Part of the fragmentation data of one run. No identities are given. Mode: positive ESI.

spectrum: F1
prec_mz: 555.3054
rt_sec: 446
m_z: [83.0860,107.0494,108.0526,177.1291,178.1317,233.1267,249.1293,251.1444,253.1239,254.1292,261.1285,265.1244,267.1397,268.1427,279.1394,295.1335,297.1492,307.1346,325.1440,343.1551]
h: [0.07,0.46,0.04,1.00,0.13,0.04,0.12,0.07,0.52,0.12,0.05,0.05,0.33,0.07,0.15,0.08,0.10,0.15,0.15,0.10]

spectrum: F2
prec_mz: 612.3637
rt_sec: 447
m_z: [88.0755,107.0500,133.0998,149.0970,161.0981,175.0755,177.1282,189.0932,195.1206,207.1038,227.1100,233.1354,237.1642,247.1517,253.1246,265.1599,275.1409,283.1708,293.1537,294.1565,311.1657,312.1680,313.1785,329.1735,477.2646,555.2930,556.2964,577.3153]
h: [0.24,0.28,0.10,0.31,0.24,0.12,0.26,0.16,0.10,0.16,0.14,0.09,0.11,0.13,0.16,0.36,0.20,0.27,0.65,0.17,1.00,0.33,0.21,0.24,0.16,0.57,0.25,0.20]

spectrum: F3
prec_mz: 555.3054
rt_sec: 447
m_z: [83.0862,107.0491,177.1291,178.1328,249.1288,251.1432,253.1242,254.1277,261.1307,265.1230,267.1394,268.1423,269.1529,279.1402,295.1332,297.1493,307.1328,313.1416,325.1441,343.1552]
h: [0.07,0.46,1.00,0.13,0.11,0.05,0.51,0.10,0.05,0.05,0.36,0.08,0.05,0.13,0.08,0.10,0.12,0.04,0.14,0.06]

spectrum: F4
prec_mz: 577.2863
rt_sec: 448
m_z: [107.0488,107.0875,111.0433,143.0858,149.0979,161.0975,175.0710,195.1304,197.1352,223.1140,225.1078,227.1035,233.1365,247.1493,248.1532,251.1443,265.1624,275.1403,283.1730,288.0969,293.1535,311.1641,312.1700,357.1695,383.1490,384.1509,401.1509,477.2601]
h: [0.79,0.12,0.08,0.09,0.42,0.09,0.08,0.11,0.12,0.10,0.07,0.19,0.08,0.16,0.07,0.11,0.35,0.10,0.14,0.11,0.73,0.54,0.15,0.14,1.00,0.14,0.08,0.13]

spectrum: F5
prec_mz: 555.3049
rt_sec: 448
m_z: [83.0848,107.0493,177.1291,178.1323,249.1290,251.1425,253.1239,254.1276,261.1295,267.1399,268.1441,279.1392,295.1335,297.1500,307.1331,313.1432,325.1441,343.1552]
h: [0.06,0.45,1.00,0.12,0.11,0.07,0.51,0.12,0.04,0.38,0.06,0.14,0.07,0.10,0.10,0.05,0.13,0.07]

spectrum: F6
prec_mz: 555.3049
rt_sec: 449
m_z: [83.0852,107.0499,177.1296,178.1323,233.1259,249.1287,251.1439,253.1245,254.1295,261.1291,267.1400,268.1439,277.1235,279.1393,295.1349,297.1497,307.1350,325.1456,343.1558,555.2966]
h: [0.07,0.46,0.95,0.13,0.04,0.10,0.06,0.52,0.11,0.05,0.34,0.06,0.04,0.14,0.06,0.09,0.11,0.14,0.07,1.00]

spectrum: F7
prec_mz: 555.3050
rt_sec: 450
m_z: [83.0852,107.0498,177.1295,178.1332,249.1304,251.1448,253.1248,254.1285,265.1252,267.1402,268.1432,269.1546,277.1245,279.1392,295.1359,297.1495,307.1343,325.1442,343.1562]
h: [0.07,0.46,1.00,0.14,0.11,0.07,0.57,0.12,0.05,0.38,0.07,0.04,0.04,0.17,0.08,0.09,0.13,0.14,0.08]

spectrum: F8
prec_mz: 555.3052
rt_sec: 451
m_z: [83.0857,107.0496,177.1297,178.1331,249.1303,251.1453,253.1245,254.1278,261.1299,265.1249,267.1402,268.1426,269.1562,279.1396,295.1347,297.1494,307.1352,313.1450,325.1455,343.1549]
h: [0.08,0.50,1.00,0.12,0.11,0.06,0.52,0.13,0.04,0.06,0.37,0.06,0.04,0.15,0.08,0.09,0.14,0.06,0.14,0.07]

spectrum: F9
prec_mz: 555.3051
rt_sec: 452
m_z: [83.0851,107.0496,177.1292,178.1327,233.1242,249.1288,251.1443,253.1244,254.1285,261.1288,265.1237,267.1399,268.1430,269.1538,277.1226,279.1393,295.1337,297.1499,307.1336,313.1453,325.1448,343.1546]
h: [0.07,0.47,1.00,0.12,0.04,0.10,0.07,0.55,0.11,0.05,0.06,0.37,0.08,0.05,0.05,0.16,0.06,0.11,0.11,0.04,0.13,0.06]

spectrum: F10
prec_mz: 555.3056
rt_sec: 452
m_z: [83.0851,107.0495,177.1289,178.1322,249.1291,251.1435,253.1239,254.1280,261.1292,267.1394,268.1436,269.1539,277.1231,279.1390,295.1339,297.1496,307.1347,313.1432,325.1441,343.1542,361.1657]
h: [0.06,0.49,1.00,0.11,0.11,0.07,0.50,0.10,0.05,0.34,0.06,0.04,0.04,0.15,0.09,0.10,0.13,0.05,0.15,0.08,0.04]

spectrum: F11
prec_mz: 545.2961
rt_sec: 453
m_z: [335.1648,353.1732,354.1771]
h: [0.10,1.00,0.20]

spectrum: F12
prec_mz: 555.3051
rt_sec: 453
m_z: [83.0856,107.0493,177.1286,178.1317,249.1298,251.1454,253.1241,254.1276,261.1279,265.1227,267.1384,268.1425,277.1228,279.1387,295.1326,297.1487,307.1334,313.1448,325.1437,343.1528,361.1642]
h: [0.10,0.55,1.00,0.13,0.13,0.07,0.63,0.10,0.04,0.05,0.34,0.06,0.05,0.15,0.06,0.10,0.13,0.05,0.16,0.07,0.04]

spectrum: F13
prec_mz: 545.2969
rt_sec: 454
m_z: [335.1618,353.1732,354.1753]
h: [0.12,1.00,0.24]

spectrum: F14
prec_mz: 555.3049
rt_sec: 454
m_z: [83.0847,107.0493,177.1290,178.1327,225.0946,233.1203,249.1288,251.1437,253.1231,254.1279,261.1282,265.1239,267.1388,268.1428,269.1521,279.1383,295.1307,297.1514,306.1701,307.1326,313.1447,313.1806,325.1449,343.1591,361.1664]
h: [0.06,0.45,1.00,0.17,0.04,0.05,0.11,0.09,0.52,0.09,0.05,0.07,0.38,0.06,0.04,0.14,0.08,0.11,0.07,0.12,0.04,0.04,0.15,0.08,0.05]

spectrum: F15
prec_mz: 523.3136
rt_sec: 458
m_z: [81.0692,133.0668,175.1128,193.0926,217.1261,225.1330,267.1748,277.1576,285.1901,295.1712,296.1759,313.1819,314.1844,331.1961,523.3063]
h: [0.05,0.15,0.16,0.04,0.04,0.04,0.11,0.07,0.05,0.23,0.05,1.00,0.24,0.05,0.62]

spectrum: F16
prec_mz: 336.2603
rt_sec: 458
m_z: [224.1314,225.1352,336.2553]
h: [0.11,0.02,1.00]

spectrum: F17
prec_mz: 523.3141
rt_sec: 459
m_z: [133.0660,175.1138,211.1137,225.1335,251.1447,267.1736,277.1575,285.1845,295.1707,296.1732,313.1819,314.1833,331.1912]
h: [0.13,0.15,0.05,0.05,0.05,0.12,0.05,0.05,0.20,0.06,1.00,0.20,0.08]

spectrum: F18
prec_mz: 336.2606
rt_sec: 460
m_z: [224.1302,225.1328]
h: [1.00,0.13]

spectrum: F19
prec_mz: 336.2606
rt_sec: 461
m_z: [224.1301,225.1332]
h: [1.00,0.13]

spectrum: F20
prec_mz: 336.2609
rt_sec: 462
m_z: [224.1293,225.1331]
h: [1.00,0.12]

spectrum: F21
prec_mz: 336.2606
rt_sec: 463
m_z: [224.1298,225.1334]
h: [1.00,0.12]

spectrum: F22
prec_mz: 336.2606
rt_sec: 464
m_z: [224.1307,225.1318]
h: [1.00,0.11]

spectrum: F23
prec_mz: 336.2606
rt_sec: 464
m_z: [224.1294,225.1348]
h: [1.00,0.12]

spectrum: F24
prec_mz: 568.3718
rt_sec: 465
m_z: [107.0499,133.0663,147.0843,163.0768,171.1172,173.0946,175.0768,203.1443,211.1145,213.0952,225.1291,227.1082,239.1792,253.1221,255.1381,257.1178,265.1590,267.1744,268.1795,277.1587,285.1878,295.1705,296.1752,313.1793,314.1848,357.1894,379.1732,383.2241]
h: [0.19,0.24,0.08,0.19,0.09,0.10,0.19,0.32,0.12,0.08,0.08,0.18,0.08,0.09,0.11,0.13,0.09,0.58,0.12,0.16,0.22,1.00,0.19,0.86,0.21,0.11,0.09,0.10]

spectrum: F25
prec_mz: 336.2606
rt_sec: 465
m_z: [224.1294,225.1357]
h: [1.00,0.13]

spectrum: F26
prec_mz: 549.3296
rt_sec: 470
m_z: [107.0497,149.0979,201.1344,225.1279,249.1622,262.1313,267.1742,277.1609,278.1659,295.1709,296.1718,313.1800,314.1880,383.2223]
h: [0.27,0.61,0.06,0.05,0.06,0.04,0.11,1.00,0.20,0.66,0.09,0.36,0.06,0.06]

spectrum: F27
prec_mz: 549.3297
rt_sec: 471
m_z: [107.0488,149.0981,150.0994,201.1306,225.1328,249.1643,267.1758,277.1602,278.1638,295.1706,296.1731,313.1816,314.1865,383.2239]
h: [0.23,0.57,0.05,0.06,0.05,0.10,0.12,1.00,0.25,0.59,0.14,0.34,0.13,0.05]

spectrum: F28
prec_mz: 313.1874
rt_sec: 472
m_z: [93.0687,120.0890,121.0992,122.1088,135.1201,147.1161,159.1192,171.0844,173.1346,174.1029,181.1033,187.1121,197.0975,207.1251,209.1353,211.1099,215.1076,225.1287,227.1084,227.1508,239.1453,243.1389,253.1229,267.1782,277.1606,285.1909,295.1693,296.1754]
h: [0.20,0.25,0.29,0.22,0.20,0.33,0.18,0.29,0.24,0.21,0.18,0.44,0.28,0.18,0.39,0.35,0.25,0.64,0.22,0.23,0.33,0.44,0.18,0.61,0.32,0.42,1.00,0.28]

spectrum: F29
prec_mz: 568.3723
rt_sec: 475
m_z: [107.0491,109.1018,133.0655,147.0818,171.1178,175.0772,199.1149,203.1448,211.1122,217.1226,225.1291,227.1094,239.1078,245.1185,249.1631,253.1225,255.1393,257.1182,265.1610,267.1762,268.1777,277.1590,283.1721,285.1864,295.1703,296.1739,313.1807,314.1853]
h: [0.15,0.09,0.25,0.11,0.13,0.19,0.11,0.48,0.14,0.10,0.14,0.24,0.13,0.10,0.10,0.09,0.15,0.13,0.11,0.67,0.10,0.22,0.12,0.26,0.96,0.22,1.00,0.18]

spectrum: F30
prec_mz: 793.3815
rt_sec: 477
m_z: [106.0287,107.0482,124.0401,177.1286,178.1312,229.0625,293.1551,294.1588,295.1330,311.1645,335.1652,398.1759,416.1855,417.1876,434.1957,435.2016,458.1962,476.2060,477.2111,539.2164,557.2253,558.2265,599.2357,600.2391,610.3138,670.3280,733.3425,734.3462]
h: [0.15,0.21,0.22,1.00,0.11,0.05,0.31,0.08,0.05,0.16,0.05,0.19,0.20,0.07,0.87,0.25,0.08,0.20,0.06,0.08,0.24,0.09,0.21,0.07,0.05,0.05,0.17,0.09]

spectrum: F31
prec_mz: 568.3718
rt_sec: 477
m_z: [107.0490,109.1020,133.0652,147.0810,175.0760,199.1125,203.1433,211.1143,217.1239,219.1385,225.1280,227.1067,239.1805,245.1192,249.1649,253.1238,255.1395,257.1199,265.1599,267.1760,268.1801,277.1611,283.1684,285.1868,295.1702,296.1729,313.1802,314.1836]
h: [0.20,0.13,0.33,0.12,0.19,0.14,0.42,0.16,0.09,0.09,0.17,0.21,0.10,0.09,0.12,0.16,0.11,0.14,0.12,0.67,0.14,0.19,0.13,0.27,0.96,0.17,1.00,0.16]

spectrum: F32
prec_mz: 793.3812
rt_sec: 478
m_z: [83.0859,106.0288,107.0498,124.0402,177.1290,178.1315,265.1597,293.1552,294.1572,295.1329,311.1656,312.1698,335.1662,398.1740,416.1872,417.1899,434.1964,435.1992,458.1971,476.2073,539.2150,557.2270,558.2290,599.2376,600.2408,610.3129,733.3458,734.3525]
h: [0.06,0.11,0.26,0.31,1.00,0.09,0.05,0.27,0.06,0.04,0.15,0.04,0.05,0.17,0.21,0.05,0.85,0.23,0.07,0.18,0.07,0.23,0.08,0.20,0.08,0.05,0.17,0.07]

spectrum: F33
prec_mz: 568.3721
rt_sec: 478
m_z: [107.0492,109.1017,133.0655,147.0824,171.1175,175.0760,203.1447,211.1141,225.1295,227.1086,237.1301,239.1082,239.1793,245.1180,249.1649,253.1260,255.1388,257.1206,265.1601,267.1755,268.1790,277.1602,283.1725,285.1854,295.1711,296.1722,313.1815,314.1861]
h: [0.11,0.11,0.46,0.10,0.13,0.15,0.48,0.12,0.12,0.18,0.10,0.14,0.12,0.11,0.15,0.19,0.10,0.12,0.10,0.67,0.13,0.19,0.20,0.22,1.00,0.23,0.95,0.22]

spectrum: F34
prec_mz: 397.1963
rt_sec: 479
m_z: [106.0285,107.0493,107.0850,119.0885,124.0400,125.0431,149.1371,161.0973,177.1287,253.1250,265.1624,270.1178,279.1201,293.1523,300.1246,311.1649,395.3170]
h: [0.54,0.40,0.04,0.05,1.00,0.08,0.05,0.06,0.29,0.06,0.08,0.26,0.17,0.12,0.07,0.26,0.05]

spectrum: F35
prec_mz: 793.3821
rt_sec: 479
m_z: [83.0849,106.0293,107.0493,124.0402,177.1292,178.1325,265.1599,293.1555,294.1567,295.1351,311.1654,335.1672,398.1758,399.1790,416.1872,417.1882,434.1969,435.2003,458.1967,476.2082,477.2106,539.2173,557.2271,558.2296,599.2383,600.2426,733.3470,734.3508]
h: [0.05,0.13,0.27,0.35,1.00,0.14,0.07,0.33,0.06,0.05,0.18,0.06,0.17,0.04,0.22,0.08,0.88,0.24,0.07,0.19,0.07,0.08,0.21,0.08,0.22,0.06,0.16,0.08]

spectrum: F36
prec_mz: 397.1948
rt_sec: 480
m_z: [106.0295,107.0493,124.0401,125.0440,149.1314,177.1279,253.1242,265.1629,270.1143,279.1202,291.1186,293.1562,300.1235,311.1676]
h: [0.36,0.22,1.00,0.06,0.05,0.27,0.04,0.05,0.24,0.17,0.05,0.10,0.10,0.21]

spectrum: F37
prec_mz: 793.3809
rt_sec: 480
m_z: [106.0288,107.0498,124.0405,177.1297,178.1328,265.1612,275.1450,293.1557,294.1584,311.1649,335.1660,398.1760,416.1859,417.1910,434.1971,435.2007,458.1974,476.2071,477.2121,539.2191,557.2288,558.2322,599.2387,600.2393,610.3142,733.3482,734.3521,793.3715]
h: [0.12,0.23,0.35,1.00,0.13,0.05,0.05,0.32,0.06,0.19,0.07,0.18,0.27,0.06,0.85,0.22,0.07,0.18,0.06,0.09,0.24,0.09,0.21,0.08,0.05,0.17,0.06,0.13]

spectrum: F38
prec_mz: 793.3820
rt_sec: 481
m_z: [106.0293,107.0493,124.0402,177.1298,178.1331,265.1617,293.1558,294.1590,311.1655,335.1646,398.1772,399.1792,416.1861,417.1873,434.1974,435.2004,458.1945,476.2075,477.2102,539.2191,557.2285,558.2314,599.2385,600.2421,670.3373,733.3487,734.3505]
h: [0.11,0.24,0.32,1.00,0.13,0.05,0.33,0.06,0.18,0.05,0.17,0.05,0.24,0.07,0.91,0.26,0.09,0.19,0.05,0.09,0.27,0.10,0.21,0.08,0.05,0.18,0.10]

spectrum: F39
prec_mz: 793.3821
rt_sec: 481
m_z: [106.0293,107.0499,124.0402,177.1294,178.1329,293.1555,294.1589,295.1346,311.1655,335.1660,398.1761,399.1808,416.1871,417.1920,434.1974,435.2014,458.1975,476.2077,477.2119,539.2186,557.2290,558.2321,599.2388,600.2405,610.3163,670.3361,733.3481,734.3476]
h: [0.10,0.27,0.33,1.00,0.13,0.34,0.07,0.05,0.18,0.06,0.21,0.05,0.27,0.07,0.98,0.27,0.08,0.20,0.06,0.09,0.27,0.10,0.25,0.10,0.05,0.05,0.21,0.09]

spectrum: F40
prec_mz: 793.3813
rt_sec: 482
m_z: [106.0295,107.0495,124.0403,177.1296,178.1328,265.1592,293.1560,294.1584,295.1359,311.1661,335.1656,398.1754,399.1789,416.1869,417.1916,434.1975,435.1997,458.1962,476.2068,477.2108,539.2178,557.2288,558.2309,599.2394,600.2429,670.3367,733.3469,734.3499]
h: [0.10,0.24,0.32,1.00,0.11,0.05,0.32,0.08,0.05,0.17,0.07,0.18,0.05,0.26,0.06,0.94,0.24,0.10,0.21,0.05,0.10,0.28,0.09,0.22,0.09,0.05,0.21,0.09]

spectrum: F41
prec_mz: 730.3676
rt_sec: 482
m_z: [106.0286,107.0501,124.0395,177.1297,178.1322,293.1557,311.1650,312.1688,353.1764,371.1875,416.1837,434.1968,435.2010,476.2075,477.2089,494.2173,495.2213,536.2278,670.3414,730.3594]
h: [0.06,0.12,0.23,0.39,0.05,0.18,0.24,0.04,0.07,0.06,0.09,1.00,0.28,0.20,0.07,0.19,0.05,0.06,0.05,0.05]

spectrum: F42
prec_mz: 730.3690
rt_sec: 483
m_z: [106.0298,107.0498,124.0407,177.1294,178.1329,293.1561,311.1648,312.1717,353.1776,371.1872,416.1876,434.1978,435.2009,436.2025,476.2065,477.2127,494.2178,536.2288]
h: [0.06,0.15,0.25,0.47,0.06,0.15,0.16,0.06,0.05,0.08,0.10,1.00,0.23,0.06,0.20,0.04,0.13,0.07]

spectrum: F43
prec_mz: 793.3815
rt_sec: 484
m_z: [106.0294,107.0499,124.0402,177.1298,178.1329,265.1616,275.1458,293.1557,294.1584,295.1358,311.1663,335.1658,398.1770,399.1816,416.1866,417.1906,434.1975,435.2008,458.1963,476.2073,539.2191,557.2288,558.2310,599.2390,600.2408,733.3477,734.3503,793.3716]
h: [0.12,0.26,0.31,1.00,0.14,0.06,0.05,0.31,0.06,0.05,0.15,0.06,0.18,0.05,0.26,0.06,0.90,0.27,0.09,0.16,0.08,0.25,0.07,0.19,0.07,0.15,0.08,0.11]

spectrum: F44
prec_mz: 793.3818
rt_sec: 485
m_z: [106.0293,107.0500,124.0405,177.1298,178.1331,265.1605,275.1462,293.1557,294.1583,295.1333,311.1658,335.1662,398.1760,399.1802,416.1871,417.1893,434.1983,435.2010,458.1962,476.2090,477.2111,539.2175,557.2289,558.2308,599.2384,600.2422,733.3477,734.3518]
h: [0.11,0.24,0.34,1.00,0.12,0.06,0.04,0.31,0.06,0.04,0.17,0.07,0.19,0.05,0.24,0.06,0.87,0.24,0.09,0.18,0.06,0.08,0.25,0.09,0.22,0.07,0.18,0.08]

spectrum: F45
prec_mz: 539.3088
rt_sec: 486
m_z: [149.0972,211.1153,267.1755,277.1604,295.1711,296.1772,313.1815,314.1860,327.2036,355.1931]
h: [0.10,0.04,0.09,0.08,0.27,0.05,1.00,0.19,0.05,0.04]

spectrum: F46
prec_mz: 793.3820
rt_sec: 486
m_z: [106.0291,107.0495,124.0406,177.1296,178.1324,265.1610,293.1551,294.1589,311.1662,335.1664,398.1757,399.1792,416.1861,417.1905,434.1979,435.2004,458.1968,476.2081,477.2118,539.2162,557.2281,558.2314,599.2390,600.2418,670.3364,733.3482,734.3514,793.3708]
h: [0.12,0.24,0.31,1.00,0.12,0.05,0.32,0.06,0.17,0.06,0.17,0.05,0.25,0.07,0.92,0.25,0.09,0.17,0.05,0.09,0.25,0.08,0.22,0.08,0.04,0.17,0.09,0.14]

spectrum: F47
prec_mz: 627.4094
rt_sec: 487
m_z: [83.0874,88.0746,102.0912,107.0516,124.0388,133.0884,147.0800,151.1138,173.0614,177.1298,214.1323,225.1262,239.1120,243.1435,255.1741,278.1717,279.1852,293.1605,295.1704,297.1790,311.1609,312.1653,313.1780,314.1824,339.1909,353.1783,371.1927,561.2773]
h: [0.08,1.00,0.38,0.08,0.25,0.11,0.11,0.10,0.08,0.09,0.07,0.12,0.09,0.10,0.07,0.09,0.08,0.11,0.66,0.07,0.24,0.11,0.45,0.15,0.20,0.09,0.12,0.07]

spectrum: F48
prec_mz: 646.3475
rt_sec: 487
m_z: [95.0493,121.1001,124.0401,133.1028,151.1131,152.1168,159.0823,183.1189,249.1667,267.1749,277.1603,278.1633,295.1718,296.1742,313.1824,400.1928,418.2034,460.2148,586.3136,587.3209]
h: [0.10,0.04,0.35,0.06,1.00,0.06,0.05,0.05,0.04,0.07,0.81,0.19,0.36,0.11,0.17,0.05,0.23,0.11,0.29,0.09]

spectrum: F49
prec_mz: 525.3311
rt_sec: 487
m_z: [107.0502,135.0800,139.1108,175.0776,177.0911,177.1272,181.1011,193.0922,194.0918,197.0970,197.1363,209.0958,210.1017,211.1104,225.1292,249.1631,251.1420,252.1582,253.1238,267.1781,277.1612,285.1882,295.1714,296.1747,313.1829,314.1863,331.1918,525.3240]
h: [0.16,0.04,0.04,0.04,0.05,0.11,0.05,0.04,0.05,0.10,0.04,0.05,0.04,0.07,0.04,0.08,0.08,0.04,0.08,0.13,0.08,0.10,0.43,0.07,0.81,0.18,0.07,1.00]

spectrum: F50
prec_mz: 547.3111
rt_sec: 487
m_z: [335.1632,353.1743,354.1762]
h: [0.11,1.00,0.25]

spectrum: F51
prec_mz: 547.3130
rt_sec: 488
m_z: [313.1791,335.1662,353.1736,354.1788,355.1820]
h: [0.04,0.09,1.00,0.23,0.05]

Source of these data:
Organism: Euphorbia amygdaloides
Instrument: Maxis II q-TOF
Preparation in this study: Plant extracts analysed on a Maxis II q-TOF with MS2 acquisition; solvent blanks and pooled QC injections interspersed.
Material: stem
Data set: Various plant parts
Keywords: Euphorbia, LC-MS
